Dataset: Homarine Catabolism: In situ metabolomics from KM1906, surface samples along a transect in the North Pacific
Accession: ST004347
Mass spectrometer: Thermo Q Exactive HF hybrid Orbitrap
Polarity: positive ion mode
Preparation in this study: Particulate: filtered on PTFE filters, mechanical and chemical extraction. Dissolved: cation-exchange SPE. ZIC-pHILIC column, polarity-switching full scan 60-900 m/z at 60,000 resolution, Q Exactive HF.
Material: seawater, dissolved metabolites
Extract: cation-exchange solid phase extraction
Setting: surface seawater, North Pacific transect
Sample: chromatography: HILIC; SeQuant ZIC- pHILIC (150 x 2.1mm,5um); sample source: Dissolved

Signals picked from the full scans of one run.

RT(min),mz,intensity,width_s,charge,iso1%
15.08,77.039,3.5e4,18,-,-
15.08,156.077,1.6e4,25,-,-
15.11,105.043,3.4e4,65,-,-
15.13,462.147,1.8e4,40,-,-
15.14,186.953,2.4e4,79,-,-
15.17,77.039,3.2e4,17,-,-
15.22,416.374,1.5e4,19,-,-
15.22,480.861,1.5e4,24,-,-
15.22,378.863,1.4e4,12,-,-
15.24,214.984,1.8e4,46,-,-
15.25,227.286,1.8e4,55,-,-
15.25,159.149,1.6e4,23,-,-
15.25,477.870,1.5e4,8,-,-
15.25,98.061,1.5e4,27,-,-
15.27,208.935,2.2e4,61,-,-
15.27,416.862,1.7e4,81,-,-
15.27,115.051,1.5e4,38,-,-
15.30,656.846,1.7e4,38,-,-
15.31,280.163,1.4e4,12,-,-
15.33,294.973,1.9e4,38,-,-
15.33,130.065,1.5e4,41,-,-
15.35,357.099,1.7e4,64,-,-
15.36,552.872,2.9e4,79,-,-
15.36,242.907,1.8e4,26,-,-
15.36,230.175,1.6e4,83,-,-
15.36,124.042,1.6e4,34,-,-
15.38,500.891,3.1e4,89,-,-
15.38,266.915,1.6e4,84,-,-
15.39,456.883,2.8e4,59,-,-
15.39,111.117,1.4e4,26,-,-
15.41,147.081,1.5e4,22,-,-
15.42,104.107,1.4e4,30,-,-
15.44,501.889,1.7e4,33,-,-
15.44,381.881,1.6e4,63,-,-
15.46,504.862,2.5e4,37,-,-
15.49,674.857,1.4e4,8,-,-
15.50,678.828,1.4e4,13,-,-
15.53,435.951,2.5e4,138,-,-
15.53,426.884,1.4e4,22,-,-
15.55,506.853,1.5e4,28,-,-
15.64,174.113,1.5e4,66,-,-
15.66,127.112,1.4e4,46,-,-
15.68,393.958,2.5e4,21,-,-
15.68,124.041,1.4e4,16,-,-
15.68,111.117,1.4e4,12,-,-
15.69,137.057,5.9e4,6,-,-
15.69,159.022,4.9e4,7,-,-
15.69,69.045,4.1e4,23,-,-
15.69,144.081,2.4e4,12,-,-
15.69,106.066,1.9e4,18,-,-
15.69,451.928,1.5e4,6,-,-
15.69,140.107,1.5e4,34,-,-
15.69,213.077,1.5e4,9,-,-
15.71,97.040,7.4e4,13,-,-
15.71,96.045,6.8e4,22,-,-
15.71,85.051,4.8e4,16,-,-
15.71,120.056,4.8e4,20,-,-
15.71,77.039,4.4e4,26,-,-
15.71,127.073,4.1e4,15,-,-
15.71,313.984,3.9e4,44,-,-
15.71,107.061,2.8e4,9,-,-
15.71,70.041,2.4e4,25,-,-
15.71,97.051,2.3e4,10,-,-
15.71,135.067,2.0e4,8,-,-
15.71,357.973,2.0e4,107,-,-
15.71,105.070,1.9e4,22,-,-
15.71,120.081,1.7e4,7,-,-
15.71,84.045,1.6e4,23,-,-
15.71,314.147,1.6e4,27,-,-
15.71,317.943,1.6e4,21,-,-
15.71,101.035,1.4e4,48,-,-
15.72,123.056,3.7e4,14,-,-
15.72,522.873,2.8e4,121,-,-
15.72,84.081,1.5e4,23,-,-
15.72,579.867,1.4e4,38,-,-
15.72,577.872,1.4e4,33,-,-
15.74,304.900,3.9e4,182,-,-
15.74,108.045,1.7e4,25,-,-
15.74,320.969,1.6e4,77,-,-
15.74,477.869,1.5e4,83,-,-
15.74,117.066,1.5e4,38,-,-
15.75,86.097,2.4e4,24,-,-
15.75,261.121,2.1e4,93,-,-
15.75,499.894,1.9e4,82,-,-
15.75,513.947,1.7e4,103,-,-
15.75,112.087,1.5e4,74,-,-
15.75,240.884,1.4e4,45,-,-
15.77,60.058,3.1e4,30,-,-
15.78,390.965,3.8e4,176,-,-
15.78,279.903,1.4e4,18,-,-
15.80,518.902,2.9e4,107,-,-
15.80,333.056,1.6e4,10,-,-
15.80,360.181,1.6e4,14,-,-
15.80,462.147,1.4e4,21,-,-
15.82,179.064,2.1e4,75,-,-
15.82,158.118,1.4e4,12,-,-
15.83,284.295,1.4e4,25,-,-
15.85,141.047,1.6e4,14,-,-
15.85,73.077,1.4e4,13,-,-
15.86,124.040,2.0e4,9,-,-
15.86,416.374,1.8e4,58,-,-
15.86,517.905,1.7e4,59,-,-
15.86,447.348,1.5e4,15,-,-
15.86,180.102,1.5e4,20,-,-
15.89,77.039,4.1e4,9,-,-
15.89,596.879,2.9e4,8,-,-
15.89,170.154,1.9e4,82,-,-
15.89,547.916,1.9e4,26,-,-
15.89,139.076,1.8e4,40,-,-
15.89,468.942,1.6e4,15,-,-
15.89,89.060,1.6e4,148,-,-
15.89,128.082,1.6e4,37,-,-
15.89,202.180,1.5e4,30,-,-
15.92,109.076,1.7e4,127,-,-
15.94,475.894,3.2e4,90,-,-
15.94,60.058,2.9e4,10,-,-
15.94,215.164,1.9e4,16,-,-
15.94,379.901,1.7e4,7,-,-
15.94,520.356,1.4e4,11,-,-
15.94,343.154,1.4e4,6,-,-
15.96,244.933,3.8e4,177,-,-
15.96,88.088,1.6e4,8,-,-
15.96,233.123,1.4e4,20,-,-
15.99,133.097,2.9e4,45,-,-
16.00,503.865,1.6e4,16,-,-
16.02,440.907,2.8e4,157,-,-
16.02,284.295,1.7e4,21,-,-
16.02,294.973,1.6e4,6,-,-
16.02,458.914,1.4e4,32,-,-
16.03,121.102,1.4e4,66,-,-
16.05,398.914,2.9e4,78,-,-
16.05,295.973,2.0e4,71,-,-
16.05,660.817,1.6e4,20,-,-
16.05,506.854,1.5e4,7,-,-
16.06,60.058,2.6e4,8,-,-
16.06,124.041,1.5e4,26,-,-
16.08,479.863,2.5e4,130,-,-
16.08,127.087,1.8e4,248,-,-
16.08,360.181,1.7e4,7,-,-
16.08,315.921,1.7e4,24,-,-
16.08,426.884,1.4e4,17,-,-
16.10,444.895,2.7e4,52,-,-
16.10,142.086,1.5e4,22,-,-
16.10,126.092,1.5e4,12,-,-
16.10,143.011,1.5e4,26,-,-
16.10,228.105,1.5e4,49,-,-
16.10,256.166,1.4e4,36,-,-
16.11,469.939,6.0e4,175,1,37
16.11,214.906,1.6e4,95,-,-
16.11,443.899,1.6e4,52,-,-
16.11,213.278,1.6e4,72,-,-
16.16,157.123,1.4e4,12,-,-
16.17,660.817,1.4e4,32,-,-
16.19,84.081,1.4e4,8,-,-
16.21,476.892,2.2e4,84,-,-
16.21,124.041,1.9e4,39,-,-
16.21,215.164,1.5e4,16,-,-
16.24,582.839,2.7e4,122,-,-
16.24,127.112,1.7e4,40,-,-
16.25,124.097,1.6e4,56,-,-
16.25,84.058,1.6e4,85,-,-
16.25,185.154,1.5e4,16,-,-
16.25,104.107,1.5e4,51,-,-
16.30,229.200,1.5e4,25,-,-
16.32,323.910,2.1e4,61,-,-
16.32,421.874,1.8e4,29,-,-
16.32,599.853,1.7e4,14,-,-
16.32,241.004,1.6e4,39,-,-
16.32,182.027,1.5e4,48,-,-
16.32,141.047,1.4e4,10,-,-
16.35,173.081,1.5e4,8,-,-
16.35,460.855,1.5e4,20,-,-
16.36,354.051,1.4e4,10,-,-
16.38,111.117,1.5e4,48,-,-
16.39,159.022,3.3e4,20,-,-
16.39,578.868,3.3e4,97,-,-
16.39,317.943,1.5e4,7,-,-
16.39,84.045,1.5e4,22,-,-
16.39,117.066,1.5e4,14,-,-
16.39,101.035,1.5e4,65,-,-
16.39,108.045,1.4e4,22,-,-
16.41,96.056,5.4e4,11,-,-
16.41,85.052,4.8e4,14,-,-
16.41,184.889,3.3e4,65,-,-
16.41,107.061,2.8e4,7,-,-
16.41,144.081,2.2e4,24,-,-
16.41,113.046,2.1e4,17,-,-
16.41,227.282,2.0e4,34,-,-
16.41,70.041,1.8e4,28,-,-
16.41,573.913,1.7e4,62,-,-
16.41,294.973,1.7e4,7,-,-
16.41,360.181,1.4e4,15,-,-
16.41,210.197,1.4e4,16,-,-
16.42,402.885,3.5e4,17,-,-
16.42,240.884,2.5e4,16,-,-
16.42,97.051,2.0e4,11,-,-
16.42,106.066,1.9e4,15,-,-
16.42,159.149,1.7e4,80,-,-
16.42,209.154,1.7e4,50,-,-
16.42,369.135,1.6e4,86,-,-
16.42,84.081,1.6e4,20,-,-
16.42,105.070,1.6e4,7,-,-
16.42,170.118,1.4e4,4,-,-
16.44,162.907,3.6e4,59,-,-
16.44,69.045,2.9e4,12,-,-
16.44,228.105,1.8e4,20,-,-
16.46,99.067,1.9e4,82,-,-
16.46,73.077,1.7e4,7,-,-
16.47,216.160,1.6e4,104,-,-
16.47,121.101,1.5e4,20,-,-
16.49,422.912,1.5e4,36,-,-
16.49,123.081,1.4e4,38,-,-
16.50,128.082,1.8e4,15,-,-
16.50,468.942,1.6e4,57,-,-
16.52,495.936,2.1e4,111,-,-
16.52,111.040,2.0e4,7,-,-
16.52,547.916,1.6e4,54,-,-
16.52,108.056,1.6e4,32,-,-
16.53,397.916,4.8e4,177,-,-
16.53,600.850,2.6e4,94,-,-
16.53,178.123,1.8e4,306,-,-
16.53,227.279,1.5e4,9,-,-
16.56,362.929,2.4e4,152,-,-
16.56,261.144,1.8e4,285,-,-
16.56,462.147,1.8e4,28,-,-
16.56,384.403,1.8e4,31,-,-
16.56,162.985,1.5e4,27,-,-
16.56,141.047,1.4e4,16,-,-
16.58,274.894,2.0e4,74,-,-
16.58,124.041,1.7e4,24,-,-
16.58,101.080,1.6e4,54,-,-
16.60,77.039,4.4e4,80,-,-
16.60,266.915,2.1e4,72,-,-
16.60,185.154,1.6e4,30,-,-
16.61,318.939,4.3e4,177,-,-
16.61,143.011,1.8e4,54,-,-
16.61,295.973,1.8e4,52,-,-
16.61,577.872,1.7e4,38,-,-
16.61,147.081,1.6e4,8,-,-
16.61,416.374,1.5e4,29,-,-
16.63,382.877,6.9e4,183,-,-
16.63,109.076,1.7e4,55,-,-
16.63,63.064,1.7e4,101,-,-
16.63,364.867,1.6e4,14,-,-
16.63,178.986,1.6e4,14,-,-
16.63,195.088,1.5e4,36,-,-
16.63,241.060,1.4e4,7,-,-
16.64,202.144,1.6e4,81,-,-
16.66,234.134,2.3e4,24,-,-
16.66,109.065,2.0e4,155,-,-
16.66,166.050,1.6e4,89,-,-
16.66,249.185,1.5e4,9,-,-
16.67,124.097,1.5e4,27,-,-
16.69,395.920,5.2e4,182,-,-
16.69,482.837,2.7e4,58,-,-
16.69,230.175,1.5e4,12,-,-
16.70,216.160,1.8e4,16,-,-
16.72,124.042,1.6e4,13,-,-
16.72,526.844,1.4e4,17,-,-
16.74,182.165,1.8e4,17,-,-
16.74,480.860,1.6e4,42,-,-
16.74,296.918,1.6e4,14,-,-
16.74,451.928,1.5e4,14,-,-
16.75,399.891,6.7e4,184,-,-
16.75,379.902,1.7e4,37,-,-
16.75,338.870,1.6e4,21,-,-
16.75,447.348,1.5e4,25,-,-
16.75,66.035,1.4e4,17,-,-
16.77,401.888,5.8e4,182,-,-
16.77,127.112,1.9e4,22,-,-
16.77,381.881,1.9e4,41,-,-
16.80,215.164,1.6e4,23,-,-
16.80,93.041,1.5e4,37,-,-
16.81,141.139,1.8e4,88,-,-
16.81,228.105,1.4e4,15,-,-
16.83,250.051,2.8e4,95,-,-
16.83,138.091,1.7e4,15,-,-
16.83,595.882,1.5e4,8,-,-
16.83,298.903,1.5e4,11,-,-
16.84,473.898,2.7e4,64,-,-
16.84,229.199,1.6e4,59,-,-
16.84,119.062,1.5e4,8,-,-
16.84,364.867,1.4e4,4,-,-
16.86,457.880,3.4e4,81,-,-
16.86,186.912,1.4e4,23,-,-
16.88,122.007,3.4e4,93,-,-
16.91,501.888,1.5e4,15,-,-
16.94,84.058,1.5e4,86,-,-
16.95,157.123,1.4e4,25,-,-
16.97,356.280,1.4e4,5,-,-
16.99,422.870,4.9e4,182,-,-
16.99,159.022,2.3e4,7,-,-
16.99,261.121,1.8e4,64,-,-
16.99,195.088,1.8e4,14,-,-
16.99,113.046,1.6e4,5,-,-
16.99,100.051,1.5e4,99,-,-
17.00,175.054,1.7e4,55,-,-
17.00,304.937,1.4e4,41,-,-
17.02,124.041,1.7e4,24,-,-
17.02,67.042,1.6e4,32,-,-
17.02,477.869,1.5e4,52,-,-
17.03,60.058,2.5e4,43,-,-
17.03,604.822,1.6e4,46,-,-
17.03,209.154,1.5e4,11,-,-
17.06,105.070,1.6e4,90,-,-
17.06,202.144,1.5e4,26,-,-
17.06,458.914,1.4e4,36,-,-
17.11,130.065,1.4e4,17,-,-
17.11,320.969,1.4e4,8,-,-
17.13,360.181,1.6e4,7,-,-
17.13,317.943,1.6e4,9,-,-
17.14,404.859,2.1e4,19,-,-
17.14,354.099,1.7e4,11,-,-
17.14,144.081,1.5e4,13,-,-
17.14,423.869,1.5e4,36,-,-
17.16,216.160,1.7e4,32,-,-
17.16,242.955,1.4e4,7,-,-
17.17,174.113,1.9e4,123,-,-
17.17,443.899,1.6e4,15,-,-
17.19,231.159,1.9e4,153,-,-
17.19,206.140,1.8e4,46,-,-
17.19,241.004,1.5e4,8,-,-
17.20,240.919,3.6e4,64,-,-
17.20,374.904,1.6e4,44,-,-
17.22,227.277,1.6e4,29,-,-
17.24,60.058,2.4e4,43,-,-
17.25,321.914,3.4e4,133,-,-
17.25,186.944,3.1e4,66,-,-
17.25,193.002,1.9e4,45,-,-
17.28,96.958,7.0e4,189,-,-
17.28,375.938,2.6e4,39,-,-
17.28,124.041,1.8e4,34,-,-
17.28,383.877,1.7e4,183,-,-
17.28,297.961,1.5e4,40,-,-
17.28,213.278,1.5e4,47,-,-
17.30,186.953,2.2e4,50,-,-
17.30,294.973,1.8e4,47,-,-
17.30,298.903,1.8e4,8,-,-
17.30,380.898,1.6e4,17,-,-
17.30,186.912,1.6e4,27,-,-
17.30,172.097,1.4e4,22,-,-
17.31,344.893,2.7e4,83,-,-
17.31,460.855,1.5e4,50,-,-
17.33,373.949,1.7e4,22,-,-
17.34,106.972,2.6e4,24,-,-
17.34,537.167,1.5e4,5,-,-
17.36,227.278,1.4e4,22,-,-
17.38,140.959,4.2e4,103,-,-
17.38,502.882,2.4e4,83,-,-
17.38,136.076,1.6e4,67,-,-
17.38,316.189,1.6e4,16,-,-
17.38,379.902,1.5e4,18,-,-
17.38,141.047,1.5e4,10,-,-
17.39,203.956,7.3e4,91,-,-
17.39,218.936,6.2e4,133,-,-
17.39,208.935,2.1e4,60,-,-
17.39,296.918,1.8e4,38,-,-
17.39,209.154,1.5e4,27,-,-
17.39,128.082,1.4e4,19,-,-
17.41,227.275,1.4e4,7,-,-
17.41,164.971,1.4e4,10,-,-
17.42,338.870,1.8e4,42,-,-
17.44,234.918,7.4e4,81,-,-
17.44,315.921,2.3e4,46,-,-
17.44,334.090,1.9e4,95,-,-
17.44,135.067,1.9e4,74,-,-
17.44,107.061,1.8e4,14,-,-
17.44,143.011,1.7e4,18,-,-
17.44,124.076,1.5e4,8,-,-
17.44,214.906,1.5e4,18,-,-
17.44,86.097,1.4e4,24,-,-
17.44,156.102,1.4e4,21,-,-
17.45,274.910,2.3e4,48,-,-
17.45,242.907,1.9e4,69,-,-
17.45,73.077,1.9e4,59,-,-
17.45,230.916,1.5e4,26,-,-
17.47,279.903,2.0e4,65,-,-
17.47,198.149,1.7e4,44,-,-
17.47,249.185,1.5e4,24,-,-
17.47,84.081,1.4e4,8,-,-
17.49,97.051,1.7e4,15,-,-
17.49,70.041,1.7e4,44,-,-
17.49,214.984,1.4e4,25,-,-
17.50,136.950,4.0e4,93,-,-
17.50,378.863,1.7e4,39,-,-
17.50,252.046,1.5e4,23,-,-
17.50,218.984,1.5e4,18,-,-
17.50,218.895,1.4e4,13,-,-
17.52,164.930,5.1e4,75,-,-
17.52,216.160,1.9e4,101,-,-
17.52,202.933,1.6e4,67,-,-
17.52,93.041,1.5e4,16,-,-
17.53,95.019,2.1e4,175,-,-
17.53,200.968,2.0e4,43,-,-
17.53,506.853,1.7e4,73,-,-
17.53,393.958,1.5e4,15,-,-
17.53,211.170,1.5e4,34,-,-
17.55,120.973,2.5e4,86,-,-
17.55,452.881,2.3e4,75,-,-
17.55,107.967,1.9e4,85,-,-
